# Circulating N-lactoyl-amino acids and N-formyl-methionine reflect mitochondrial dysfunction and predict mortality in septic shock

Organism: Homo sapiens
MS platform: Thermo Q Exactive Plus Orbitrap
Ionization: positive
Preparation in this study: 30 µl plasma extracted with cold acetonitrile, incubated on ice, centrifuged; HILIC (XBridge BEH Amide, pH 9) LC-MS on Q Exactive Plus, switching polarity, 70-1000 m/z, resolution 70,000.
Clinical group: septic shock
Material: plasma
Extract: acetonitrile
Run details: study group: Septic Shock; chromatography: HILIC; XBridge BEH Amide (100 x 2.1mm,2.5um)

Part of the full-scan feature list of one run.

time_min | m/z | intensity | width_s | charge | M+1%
2.07 | 202.046 | 5.3e4 | 17 | - | -
2.07 | 228.232 | 5.3e4 | 16 | - | -
2.07 | 193.122 | 4.5e4 | 17 | - | -
2.07 | 852.681 | 4.3e4 | 13 | - | -
2.09 | 163.087 | 2.8e5 | 13 | - | -
2.09 | 226.180 | 2.3e5 | 24 | 1 | 17
2.09 | 167.118 | 2.1e5 | 16 | - | -
2.09 | 876.559 | 1.4e5 | 8 | 1 | 51
2.09 | 205.086 | 7.8e4 | 39 | - | -
2.09 | 244.179 | 6.6e4 | 12 | - | -
2.09 | 224.088 | 6.6e4 | 13 | - | -
2.09 | 332.149 | 5.1e4 | 14 | - | -
2.09 | 202.144 | 5.0e4 | 18 | - | -
2.09 | 89.071 | 4.7e4 | 7 | - | -
2.09 | 225.082 | 4.6e4 | 10 | - | -
2.11 | 251.175 | 1.1e5 | 16 | - | -
2.11 | 129.052 | 4.9e4 | 10 | - | -
2.11 | 145.170 | 4.4e4 | 10 | - | -
2.13 | 213.121 | 3.6e5 | 19 | - | -
2.13 | 346.067 | 2.6e5 | 23 | - | -
2.13 | 599.503 | 1.0e5 | 7 | - | -
2.13 | 84.508 | 9.1e4 | 12 | - | -
2.13 | 126.895 | 6.9e4 | 14 | - | -
2.13 | 199.108 | 6.8e4 | 7 | - | -
2.13 | 185.165 | 6.5e4 | 11 | - | -
2.13 | 509.344 | 6.4e4 | 8 | - | -
2.13 | 799.667 | 6.3e4 | 11 | - | -
2.13 | 126.066 | 6.0e4 | 14 | - | -
2.13 | 327.008 | 5.6e4 | 44 | - | -
2.13 | 563.228 | 5.5e4 | 8 | - | -
2.13 | 349.175 | 5.4e4 | 10 | - | -
2.15 | 261.065 | 6.3e5 | 40 | 1 | 11
2.15 | 130.159 | 4.2e5 | 6 | - | -
2.15 | 244.191 | 2.0e5 | 24 | - | -
2.15 | 218.048 | 1.4e5 | 11 | - | -
2.15 | 230.085 | 1.4e5 | 12 | - | -
2.15 | 301.060 | 1.3e5 | 17 | - | -
2.15 | 464.236 | 1.0e5 | 31 | - | -
2.15 | 481.348 | 1.0e5 | 25 | - | -
2.15 | 197.001 | 8.9e4 | 42 | - | -
2.15 | 854.572 | 7.7e4 | 10 | - | -
2.15 | 250.094 | 7.7e4 | 7 | - | -
2.15 | 878.571 | 6.9e4 | 10 | - | -
2.15 | 211.133 | 5.4e4 | 18 | - | -
2.15 | 200.066 | 5.1e4 | 13 | - | -
2.15 | 198.124 | 4.4e4 | 6 | - | -
2.15 | 123.047 | 4.2e4 | 7 | - | -
2.15 | 81.053 | 4.2e4 | 27 | - | -
2.17 | 159.076 | 5.1e5 | 12 | - | -
2.17 | 156.077 | 1.8e5 | 12 | - | -
2.17 | 167.074 | 1.6e5 | 12 | - | -
2.17 | 852.559 | 1.3e5 | 12 | 1 | 54
2.17 | 577.518 | 1.3e5 | 6 | - | -
2.17 | 274.119 | 1.2e5 | 13 | - | -
2.17 | 880.590 | 1.1e5 | 7 | - | -
2.17 | 877.804 | 1.1e5 | 33 | - | -
2.17 | 603.535 | 9.4e4 | 10 | 1 | 60
2.17 | 194.093 | 8.4e4 | 17 | - | -
2.17 | 658.287 | 7.0e4 | 33 | 1 | 51
2.17 | 87.044 | 7.0e4 | 8 | - | -
2.17 | 576.223 | 6.9e4 | 11 | - | -
2.17 | 342.242 | 6.7e4 | 13 | - | -
2.17 | 185.096 | 6.6e4 | 28 | - | -
2.17 | 284.128 | 6.1e4 | 14 | - | -
2.17 | 471.197 | 5.1e4 | 13 | - | -
2.17 | 835.534 | 4.8e4 | 6 | - | -
2.17 | 431.068 | 4.6e4 | 19 | - | -
2.17 | 282.279 | 4.1e4 | 23 | - | -
2.19 | 104.071 | 9.0e5 | 11 | - | -
2.19 | 169.097 | 7.7e5 | 19 | 1 | 13
2.19 | 384.079 | 3.4e5 | 23 | 1 | 15
2.19 | 86.096 | 2.5e5 | 8 | - | -
2.19 | 153.061 | 1.6e5 | 19 | - | -
2.19 | 575.503 | 1.3e5 | 8 | 1 | 48
2.19 | 438.298 | 1.1e5 | 26 | - | -
2.19 | 188.103 | 8.5e4 | 12 | - | -
2.19 | 158.056 | 7.9e4 | 17 | - | -
2.19 | 230.140 | 7.6e4 | 87 | - | -
2.19 | 346.286 | 5.9e4 | 25 | - | -
2.19 | 417.341 | 5.6e4 | 24 | - | -
2.19 | 118.069 | 5.2e4 | 63 | - | -
2.21 | 130.086 | 3.0e5 | 5 | - | -
2.21 | 195.113 | 2.3e5 | 13 | - | -
2.21 | 478.329 | 1.7e5 | 31 | - | -
2.21 | 140.071 | 1.3e5 | 12 | - | -
2.21 | 153.057 | 8.8e4 | 13 | - | -
2.21 | 367.267 | 6.8e4 | 26 | - | -
2.21 | 153.077 | 6.7e4 | 10 | - | -
2.23 | 130.159 | 6.2e5 | 11 | 1 | 11
2.23 | 496.310 | 3.9e5 | 25 | - | -
2.23 | 389.123 | 1.0e5 | 28 | - | -
2.23 | 364.246 | 7.6e4 | 16 | - | -
2.23 | 122.096 | 6.1e4 | 59 | - | -
2.23 | 243.134 | 5.4e4 | 19 | - | -
2.23 | 206.067 | 5.2e4 | 19 | - | -
2.25 | 149.023 | 2.5e5 | 172 | - | -
2.25 | 549.487 | 7.9e4 | 10 | - | -
2.25 | 464.314 | 5.4e4 | 13 | - | -
2.27 | 566.322 | 1.9e5 | 14 | 1 | 39
2.27 | 508.340 | 1.8e5 | 26 | 1 | 38
